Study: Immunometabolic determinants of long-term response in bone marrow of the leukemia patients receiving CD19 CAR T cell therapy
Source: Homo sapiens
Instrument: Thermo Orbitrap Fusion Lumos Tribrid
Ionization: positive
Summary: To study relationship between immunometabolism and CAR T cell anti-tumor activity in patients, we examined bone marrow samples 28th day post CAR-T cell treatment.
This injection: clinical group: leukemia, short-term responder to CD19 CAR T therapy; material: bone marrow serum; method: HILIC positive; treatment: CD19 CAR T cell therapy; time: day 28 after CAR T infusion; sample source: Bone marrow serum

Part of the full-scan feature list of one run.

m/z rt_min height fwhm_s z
268.999 4.50 2.7e5 3 -
116.107 4.51 8.8e5 8 -
232.998 4.52 2.8e5 29 -
272.150 4.52 1.9e5 36 -
338.158 4.53 2.9e5 20 -
125.071 4.54 1.6e6 6 -
416.264 4.54 2.5e5 23 -
97.076 4.55 8.7e5 10 -
171.149 4.55 7.3e5 36 -
280.137 4.55 5.1e5 42 -
121.065 4.55 3.9e5 38 -
163.050 4.55 3.6e5 34 -
209.154 4.55 3.4e5 39 -
336.326 4.55 3.0e5 7 -
177.091 4.55 2.4e5 25 -
301.090 4.55 2.1e5 17 -
381.171 4.55 1.9e5 12 -
191.082 4.56 2.1e5 33 -
125.071 4.57 1.7e6 2 -
116.107 4.57 1.2e6 3 1
173.071 4.57 5.9e5 40 -
280.154 4.57 3.2e5 41 -
462.202 4.57 2.6e5 23 -
283.108 4.57 2.2e5 32 -
315.134 4.58 4.9e5 30 -
149.071 4.58 2.6e5 22 -
285.094 4.59 8.3e5 41 -
533.255 4.59 7.7e5 45 -
264.176 4.59 3.3e5 14 -
106.086 4.59 2.7e5 23 -
80.049 4.59 2.3e5 53 -
135.044 4.59 2.1e5 35 -
247.088 4.59 1.9e5 45 -
234.149 4.59 1.9e5 48 -
250.144 4.59 1.8e5 27 -
114.091 4.60 1.0e6 31 -
248.128 4.60 3.0e5 37 -
109.076 4.60 2.4e5 34 -
301.118 4.60 2.1e5 20 -
146.060 4.60 1.8e5 28 -
